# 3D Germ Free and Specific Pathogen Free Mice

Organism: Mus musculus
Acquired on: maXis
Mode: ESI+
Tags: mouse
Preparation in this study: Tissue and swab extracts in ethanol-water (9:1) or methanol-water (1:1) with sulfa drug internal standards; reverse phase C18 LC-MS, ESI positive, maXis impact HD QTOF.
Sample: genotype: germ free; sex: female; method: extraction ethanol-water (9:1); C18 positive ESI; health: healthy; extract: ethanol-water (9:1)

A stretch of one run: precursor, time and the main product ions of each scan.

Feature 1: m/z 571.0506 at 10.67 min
mz	height
116.0809	9
121.8522	12
140.0602	13
158.9107	11
161.0784	14
163.0015	14
164.9201	100
176.0699	9
177.0631	12
189.1608	9
200.8953	10
200.9531	13
208.8863	9
225.1149	11
282.2816	12
294.3579	9
299.2964	10
302.2163	15
311.3137	12
325.2063	11
345.2555	12
352.0106	9
377.2607	15
381.2325	12
387.2292	11
431.3914	10
432.3828	9
448.3042	11
454.3262	9
506.8799	13
511.3203	10
542.4911	10
568.3663	10
568.5012	9
568.5584	10
571.0540	20

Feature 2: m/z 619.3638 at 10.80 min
mz	height
120.9867	14
145.1301	17
184.8897	12
215.0619	15
216.9170	15
218.9212	11
219.0595	15
225.0787	19
245.1143	18
252.8743	12
254.8887	13
264.2685	11
282.2744	14
284.8150	15
316.8617	12
332.1909	16
375.4013	14
393.1814	12
440.3881	16
447.2350	11
449.1919	18
455.2029	17
506.3063	15
529.3064	11
533.4350	16
559.5142	31
560.5278	25
574.8976	14
582.4626	17
588.4025	15
604.5934	13
615.5621	13
616.4377	16
616.5911	12
617.3922	15
619.3674	100

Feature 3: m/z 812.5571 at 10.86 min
mz	height
87.0446	49
99.0841	66
115.0788	47
117.0877	82
132.0982	42
145.0872	73
175.1269	41
184.9769	44
185.1148	58
200.1189	70
203.1262	93
207.9998	38
229.1421	57
233.1732	38
242.8733	47
258.1658	38
261.1672	40
287.1804	66
302.2065	39
314.2003	40
325.2256	46
336.9917	46
358.7790	52
429.2807	57
438.2022	39
476.2884	38
507.1314	42
519.7885	39
526.8826	41
644.5321	42
690.4629	45
728.4943	66
769.0251	41
805.6689	49
809.5669	65
812.5482	100

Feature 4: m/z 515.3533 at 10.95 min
mz	height
111.0771	11
138.8651	10
160.9546	10
175.1451	10
184.9006	11
190.9253	15
192.0972	15
207.9447	10
229.2312	11
231.0527	9
241.1933	11
246.1456	12
256.2744	12
265.2169	10
280.8658	14
290.7874	11
318.7897	11
319.7949	13
333.1664	11
336.8010	15
337.1915	14
354.2327	9
363.7869	12
371.1768	17
373.2055	12
403.3449	9
415.2972	12
428.2545	10
469.3691	11
473.1642	12
473.2853	9
511.2207	13
512.4917	9
513.3698	9
513.5110	12
515.3555	100

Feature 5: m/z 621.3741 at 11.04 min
mz	height
107.9668	11
111.0664	16
118.0875	12
121.0981	11
159.0383	11
162.0481	10
263.2066	12
264.2590	10
313.1765	72
315.1736	11
333.2057	11
342.7877	11
355.1792	15
395.1383	11
395.9645	14
427.3779	12
450.3717	11
451.3594	10
468.3285	13
482.9554	10
499.3386	11
503.4247	13
537.3024	11
553.3888	18
554.3884	21
561.5298	10
573.3690	14
574.3701	15
575.4689	13
578.7065	12
602.4146	11
616.4838	11
618.4003	12
619.0332	11
619.3687	100
619.5249	11

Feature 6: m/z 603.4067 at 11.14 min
mz	height
115.0830	13
135.0041	10
146.9852	12
158.9638	11
162.9953	13
174.0345	15
190.9011	10
195.0987	11
213.0528	13
216.1308	10
267.2577	9
273.0932	11
278.9852	11
283.2647	13
291.3172	11
303.1574	11
312.0440	12
337.0135	9
341.1938	12
364.2592	11
371.1701	10
396.8925	11
396.9756	11
408.1308	12
429.3300	11
437.1873	10
445.3172	11
447.2910	11
459.4127	13
483.2897	11
548.4483	11
585.5339	11
589.3498	9
601.4601	17
601.5270	18
603.4060	100

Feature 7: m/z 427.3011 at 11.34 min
mz	height
87.9899	15
90.9771	23
134.0194	11
158.9640	14
171.1120	10
181.9447	10
184.8953	11
221.0028	16
222.9753	13
226.9467	12
232.9937	11
242.8571	11
250.9720	14
261.0316	10
294.8831	11
295.9251	12
311.1450	12
325.0957	16
325.3271	11
329.7249	14
357.1448	25
359.1359	13
360.9766	12
361.2675	12
367.2390	10
371.7018	10
381.2588	14
383.4438	10
386.1734	14
393.3670	11
401.2956	12
424.8102	12
425.1217	15
425.3603	25
425.4931	15
427.3040	100

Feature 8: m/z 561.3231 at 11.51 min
mz	height
107.9712	15
109.9695	14
162.0408	10
163.0013	11
172.0363	10
184.8905	11
185.9834	10
188.9802	13
196.9741	13
201.0064	13
203.0180	12
214.9163	11
218.9259	12
226.9466	11
285.8124	13
304.8238	11
305.1432	10
310.3122	16
356.2297	11
357.1513	15
361.9629	13
376.0219	10
399.2196	11
400.6507	10
422.2533	10
443.3049	11
457.2688	11
458.2874	11
469.3176	11
515.3148	20
515.7297	10
536.3593	10
559.1030	10
559.3768	44
559.5118	98
561.3256	100

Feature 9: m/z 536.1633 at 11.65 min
mz	height
132.9859	40
147.0671	58
148.9824	15
149.0447	22
149.0819	17
162.0537	17
167.0570	17
172.0339	16
175.0769	15
177.9583	16
197.1166	17
221.0828	15
226.9499	14
239.0936	15
240.0896	25
281.0440	54
281.2905	23
282.0506	18
282.2794	27
282.3283	22
283.2576	15
284.8188	15
299.0614	100
299.2969	17
300.0616	26
310.3113	16
328.8198	16
344.9771	36
346.9697	15
359.0284	47
361.2375	17
370.9475	19
415.0473	43
417.0377	22
533.3886	16
534.3177	16

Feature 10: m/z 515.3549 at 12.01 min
mz	height
89.0616	18
133.9734	10
151.0396	10
176.0636	22
176.1569	12
176.9969	11
188.9202	11
199.0722	11
215.0592	11
226.8959	18
229.0840	10
233.1911	11
243.0246	12
244.8502	12
252.8729	12
265.1815	10
269.1357	12
274.1582	10
277.1119	9
291.1878	11
309.1637	12
314.2632	10
323.1536	11
324.9740	11
327.1457	11
336.9838	12
346.2311	10
354.8282	14
378.1685	11
412.2851	15
415.8081	13
467.2335	12
468.2869	11
473.0955	13
473.2771	19
515.3555	100

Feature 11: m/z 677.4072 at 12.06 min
mz	height
90.9837	12
99.0782	9
115.0724	10
158.9639	16
176.0676	11
201.9522	8
208.8866	7
218.9220	11
244.8507	8
251.0136	8
266.9882	8
304.9739	8
313.1723	8
317.1742	9
341.0251	8
349.9703	9
357.1242	7
363.2130	7
372.9571	7
399.2326	8
399.8644	7
403.0388	7
405.9653	8
430.2945	11
477.2173	7
519.2720	8
608.4091	9
609.4294	12
619.3825	9
619.4271	10
632.4221	11
658.5106	7
663.4584	9
675.3743	9
675.4312	10
677.4106	100

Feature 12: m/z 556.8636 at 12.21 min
mz	height
133.0826	49
162.9968	53
203.1208	54
216.9188	82
218.9200	83
226.9513	89
230.9841	50
242.2822	52
262.9695	54
263.8277	48
265.1726	46
270.8808	50
296.0151	49
298.0244	54
310.1021	52
322.8678	91
324.0011	52
334.8062	48
353.8152	46
362.9899	53
422.2345	47
467.2436	48
469.4074	47
475.1876	46
486.9707	51
491.6865	51
494.9581	49
497.2649	52
553.3367	56
553.8439	56
554.3444	50
554.3801	75
554.4522	100
554.5364	60
554.8314	65
555.0328	59

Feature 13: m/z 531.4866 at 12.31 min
mz	height
80.9448	8
90.9749	10
134.9989	9
140.0670	10
157.1266	9
158.9663	19
159.0511	10
160.0353	10
184.8844	10
184.9709	9
193.9974	11
226.9537	13
236.9823	8
245.0832	7
254.0643	9
296.1405	7
310.9310	13
321.7352	7
327.0195	9
329.1366	8
329.2051	11
337.2024	11
357.2321	10
377.1289	12
381.7872	10
393.2051	7
399.1638	8
401.2715	10
418.8005	8
462.9333	16
529.0139	9
529.3138	7
529.3798	14
529.4529	9
529.5078	12
531.4882	100

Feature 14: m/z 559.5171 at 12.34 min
mz	height
84.0866	11
117.0530	9
134.0262	13
158.0249	12
162.0484	12
162.9911	9
200.8626	11
201.9516	11
216.9171	19
216.9551	11
218.9166	13
255.0698	12
255.1523	9
283.2874	11
284.8185	9
285.8022	9
296.0310	10
299.2960	11
303.8666	10
312.8443	10
324.9451	11
333.0213	10
352.8871	10
356.0271	11
356.9409	10
372.0121	11
392.9017	10
435.5128	10
443.5058	10
493.2196	11
515.3074	15
515.3347	10
535.8299	10
536.1935	10
557.5435	12
559.5168	100

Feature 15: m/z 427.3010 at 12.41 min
mz	height
86.8671	14
90.9739	19
107.9669	10
123.9454	9
134.0160	14
135.1192	13
158.9649	9
162.0482	11
170.9584	11
172.9787	13
176.0625	17
193.0073	12
202.9753	11
213.1072	14
216.9286	13
226.9506	19
231.0162	14
274.0326	10
281.1432	12
298.9725	11
301.1729	13
309.8171	8
310.8361	12
313.0761	15
319.2900	9
358.1152	11
360.2475	9
374.9275	9
382.2687	8
385.1891	9
386.1924	10
386.9858	9
396.1350	10
424.3796	8
425.3626	16
427.3014	100

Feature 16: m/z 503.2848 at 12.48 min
mz	height
107.9676	12
119.0861	17
142.0581	11
159.9457	10
176.0666	14
184.8892	13
187.9005	11
189.0522	11
207.1010	14
231.0902	13
237.0479	10
266.9174	9
271.1233	10
283.1517	10
298.9710	12
303.0095	12
311.1360	9
320.8640	9
325.1798	11
353.2289	11
377.1696	9
389.2244	13
399.2392	12
404.9536	10
411.2709	16
422.9543	13
437.1815	11
437.2551	12
440.4073	10
449.6539	15
457.2846	29
458.2869	10
460.2793	10
493.2929	9
501.3357	26
503.2805	100

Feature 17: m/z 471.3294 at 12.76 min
mz	height
53.0058	6
63.8954	11
63.9828	7
134.0195	12
135.0016	8
176.0658	10
176.0884	9
180.1928	8
184.8279	13
184.9009	8
189.0706	6
213.8541	7
234.2305	7
243.7224	7
244.8471	13
260.0244	8
269.9876	11
285.0671	8
287.1956	5
336.9766	9
340.3678	11
343.2270	11
344.1188	11
397.2366	13
401.2283	8
423.2143	9
429.2965	8
433.0113	6
437.4528	9
453.0221	10
469.1478	7
469.3200	9
469.3861	9
471.3277	100

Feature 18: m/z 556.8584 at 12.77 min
mz	height
90.9760	47
133.1029	43
148.9339	35
148.9872	43
157.1243	38
158.9561	35
160.0431	47
162.0533	36
171.8723	35
205.1082	40
218.8657	38
223.2784	67
226.9523	100
242.2877	41
252.9759	39
269.2662	40
280.8672	44
297.0892	36
299.9571	39
319.0883	41
320.2576	37
328.8667	44
342.7888	44
396.2744	38
403.0900	35
423.3369	42
429.1482	36
471.0053	45
490.0512	39
501.1453	47
501.6127	37
532.9815	36
553.8456	38
554.3430	39
554.4554	36
555.3331	38

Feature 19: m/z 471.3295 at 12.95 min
mz	height
91.0500	13
96.9194	13
123.0445	11
134.0151	15
140.9628	10
162.9941	15
176.0642	12
194.0201	10
205.0373	8
211.1075	13
235.0864	7
236.9983	10
245.2333	17
252.8782	10
268.8264	12
269.0024	13
272.9684	9
274.2179	12
276.0544	11
310.0701	10
332.2281	11
337.4150	13
343.1427	14
379.9455	8
386.9833	9
402.3285	13
427.2289	5
427.2915	9
428.3132	11
442.4024	15
467.3030	7
469.3033	12
469.3787	21
471.3289	100
